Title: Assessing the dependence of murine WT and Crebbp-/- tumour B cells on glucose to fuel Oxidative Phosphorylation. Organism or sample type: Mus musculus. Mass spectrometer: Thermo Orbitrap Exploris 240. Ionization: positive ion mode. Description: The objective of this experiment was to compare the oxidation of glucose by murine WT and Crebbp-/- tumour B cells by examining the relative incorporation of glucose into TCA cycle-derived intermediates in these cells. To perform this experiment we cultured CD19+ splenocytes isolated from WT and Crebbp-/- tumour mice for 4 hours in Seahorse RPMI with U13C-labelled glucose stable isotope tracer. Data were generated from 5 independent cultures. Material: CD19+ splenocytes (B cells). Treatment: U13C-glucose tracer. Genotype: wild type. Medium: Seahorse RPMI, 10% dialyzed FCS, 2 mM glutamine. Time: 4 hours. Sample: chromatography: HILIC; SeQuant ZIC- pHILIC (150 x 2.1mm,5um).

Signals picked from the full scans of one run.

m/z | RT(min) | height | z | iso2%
194.085 | 17.81 | 1.3e6 | - | -
104.071 | 17.83 | 1.6e6 | - | -
271.143 | 18.01 | 1.5e6 | 1 | 5
171.113 | 18.08 | 2.4e6 | - | -
104.071 | 18.08 | 1.5e6 | - | -
100.076 | 18.09 | 6.5e6 | - | -
194.085 | 18.21 | 1.4e6 | - | -
100.076 | 18.22 | 6.2e6 | - | -
100.076 | 18.26 | 6.4e6 | - | -
213.098 | 18.30 | 4.3e6 | - | -
171.113 | 18.30 | 2.7e6 | - | -
194.085 | 18.30 | 1.5e6 | - | -
104.071 | 18.32 | 1.6e6 | - | -
212.095 | 18.35 | 5.6e7 | - | -
214.091 | 18.35 | 2.7e6 | - | -
100.076 | 18.37 | 6.4e6 | - | -
171.113 | 18.39 | 2.4e6 | - | -
194.085 | 18.39 | 1.3e6 | - | -
104.071 | 18.49 | 1.6e6 | - | -
171.113 | 18.50 | 2.3e6 | - | -
100.076 | 18.59 | 6.4e6 | - | -
104.071 | 18.62 | 1.6e6 | - | -
100.076 | 18.64 | 6.7e6 | - | -
194.085 | 18.67 | 1.2e6 | - | -
100.076 | 18.72 | 6.5e6 | - | -
100.076 | 18.84 | 6.2e6 | - | -
100.076 | 18.94 | 6.2e6 | - | -
100.076 | 19.00 | 6.5e6 | - | -
171.113 | 19.07 | 2.5e6 | - | -
194.085 | 19.07 | 1.2e6 | - | -
161.107 | 19.10 | 9.4e5 | - | -
104.071 | 19.15 | 1.6e6 | - | -
234.077 | 19.16 | 3.9e6 | 1 | -
171.113 | 19.16 | 2.3e6 | - | -
383.218 | 19.21 | 1.3e6 | 1 | -
405.200 | 19.23 | 1.1e6 | 1 | -
327.008 | 19.23 | 8.3e5 | 1 | 91
228.196 | 19.24 | 3.9e6 | 1 | -
276.196 | 19.24 | 3.2e6 | 1 | 1
338.342 | 19.26 | 1.2e6 | 1 | -
100.076 | 19.27 | 5.9e6 | - | -
164.143 | 19.27 | 1.1e6 | 1 | -
161.107 | 19.29 | 2.2e6 | - | -
175.123 | 19.29 | 1.5e6 | - | -
112.087 | 19.31 | 1.0e6 | - | -
95.061 | 19.31 | 8.0e5 | - | -
100.076 | 19.40 | 5.1e6 | - | -
100.076 | 19.45 | 5.1e6 | - | -
202.078 | 19.48 | 1.2e6 | - | -
161.107 | 19.58 | 2.0e6 | - | -
100.076 | 19.61 | 5.0e6 | - | -
161.107 | 19.66 | 2.1e6 | - | -
171.113 | 19.66 | 1.9e6 | - | -
175.123 | 19.66 | 1.1e6 | - | -
147.092 | 19.66 | 8.6e5 | - | -
212.095 | 19.75 | 8.1e6 | - | -
171.113 | 19.75 | 2.0e6 | - | -
147.092 | 19.75 | 8.9e5 | - | -
175.123 | 19.80 | 1.3e6 | - | -
85.076 | 19.82 | 2.0e6 | - | -
103.087 | 19.82 | 9.6e5 | - | -
100.076 | 19.85 | 5.6e6 | - | -
171.113 | 19.95 | 2.1e6 | - | -
212.095 | 19.98 | 8.1e6 | - | -
85.076 | 20.02 | 1.6e6 | 1 | -
104.071 | 20.07 | 1.1e6 | - | -
100.076 | 20.09 | 5.6e6 | - | -
175.123 | 20.09 | 1.6e6 | - | -
147.092 | 20.09 | 1.2e6 | - | -
171.113 | 20.20 | 2.1e6 | - | -
100.076 | 20.21 | 5.5e6 | - | -
147.092 | 20.21 | 1.3e6 | - | -
212.095 | 20.26 | 8.6e6 | - | -
175.123 | 20.26 | 1.6e6 | - | -
175.123 | 20.31 | 1.6e6 | - | -
103.087 | 20.31 | 9.0e5 | 1 | -
171.113 | 20.34 | 2.2e6 | - | -
212.095 | 20.37 | 8.5e6 | - | -
147.092 | 20.39 | 1.3e6 | - | -
171.113 | 20.42 | 2.2e6 | - | -
212.095 | 20.47 | 8.8e6 | - | -
175.123 | 20.47 | 1.6e6 | - | -
85.076 | 20.55 | 1.5e6 | - | -
175.123 | 20.56 | 1.6e6 | - | -
147.092 | 20.61 | 1.3e6 | - | -
161.107 | 20.64 | 3.4e6 | - | -
212.095 | 20.66 | 9.4e6 | - | -
171.113 | 20.67 | 2.4e6 | - | -
85.076 | 20.67 | 1.3e6 | - | -
175.123 | 20.72 | 1.7e6 | - | -
147.092 | 20.79 | 1.3e6 | - | -
212.095 | 20.80 | 9.7e6 | - | -
171.113 | 20.80 | 2.6e6 | - | -
103.087 | 20.82 | 1.2e6 | - | -
104.071 | 20.88 | 1.3e6 | - | -
85.076 | 20.93 | 1.3e6 | - | -
104.071 | 20.94 | 1.3e6 | - | -
212.095 | 20.96 | 1.0e7 | - | -
147.092 | 20.99 | 1.2e6 | - | -
100.076 | 21.01 | 6.1e6 | - | -
171.113 | 21.01 | 2.9e6 | - | -
103.087 | 21.07 | 1.3e6 | - | -
98.071 | 21.12 | 1.0e6 | - | -
212.095 | 21.24 | 1.1e7 | - | -
315.301 | 21.26 | 1.3e6 | 1 | 2
85.076 | 21.27 | 1.9e6 | - | -
103.087 | 21.27 | 9.8e5 | - | -
175.123 | 21.32 | 1.5e6 | - | -
212.095 | 21.34 | 1.1e7 | - | -
171.113 | 21.35 | 3.1e6 | - | -
85.076 | 21.39 | 8.6e5 | - | -
171.113 | 21.40 | 3.1e6 | - | -
212.095 | 21.42 | 1.2e7 | 1 | -
100.076 | 21.45 | 5.8e6 | - | -
147.092 | 21.45 | 1.1e6 | - | -
104.071 | 21.53 | 1.6e6 | - | -
85.076 | 21.64 | 1.3e6 | - | -
100.076 | 21.65 | 5.5e6 | - | -
212.095 | 21.67 | 1.2e7 | - | -
212.095 | 21.75 | 1.3e7 | 1 | -
100.076 | 21.75 | 5.2e6 | - | -
171.113 | 21.86 | 3.3e6 | - | -
104.071 | 21.86 | 1.8e6 | - | -
100.076 | 21.89 | 5.2e6 | - | -
85.076 | 21.89 | 1.0e6 | - | -
100.076 | 21.99 | 5.5e6 | - | -
85.076 | 21.99 | 1.1e6 | - | -
212.095 | 22.07 | 1.4e7 | - | -
212.095 | 22.15 | 1.4e7 | - | -
100.076 | 22.16 | 5.4e6 | - | -
212.095 | 22.19 | 1.4e7 | - | -
171.113 | 22.19 | 3.2e6 | - | -
85.076 | 22.21 | 1.1e6 | - | -
100.076 | 22.24 | 5.2e6 | - | -
85.076 | 22.27 | 1.2e6 | - | -
175.123 | 22.30 | 1.4e6 | - | -
85.076 | 22.34 | 1.2e6 | - | -
100.076 | 22.35 | 5.4e6 | - | -
104.071 | 22.37 | 1.8e6 | - | -
212.095 | 22.38 | 1.4e7 | - | -
85.076 | 22.45 | 1.8e6 | - | -
103.087 | 22.45 | 9.1e5 | - | -
98.071 | 22.45 | 8.7e5 | - | -
175.123 | 22.49 | 1.4e6 | - | -
100.076 | 22.53 | 5.1e6 | - | -
171.113 | 22.57 | 3.3e6 | - | -
212.095 | 22.59 | 1.5e7 | - | -
104.071 | 22.64 | 2.0e6 | - | -
147.092 | 22.64 | 1.1e6 | - | -
171.113 | 22.67 | 3.4e6 | - | -
85.076 | 22.67 | 1.3e6 | - | -
212.095 | 22.70 | 1.6e7 | - | -
85.076 | 22.84 | 1.2e6 | - | -
212.095 | 22.86 | 1.6e7 | - | -
171.113 | 22.86 | 3.4e6 | - | -
104.071 | 22.86 | 2.0e6 | - | -
212.095 | 22.94 | 1.6e7 | - | -
171.113 | 22.94 | 3.3e6 | - | -
104.071 | 22.94 | 2.1e6 | - | -
100.076 | 22.95 | 5.0e6 | - | -
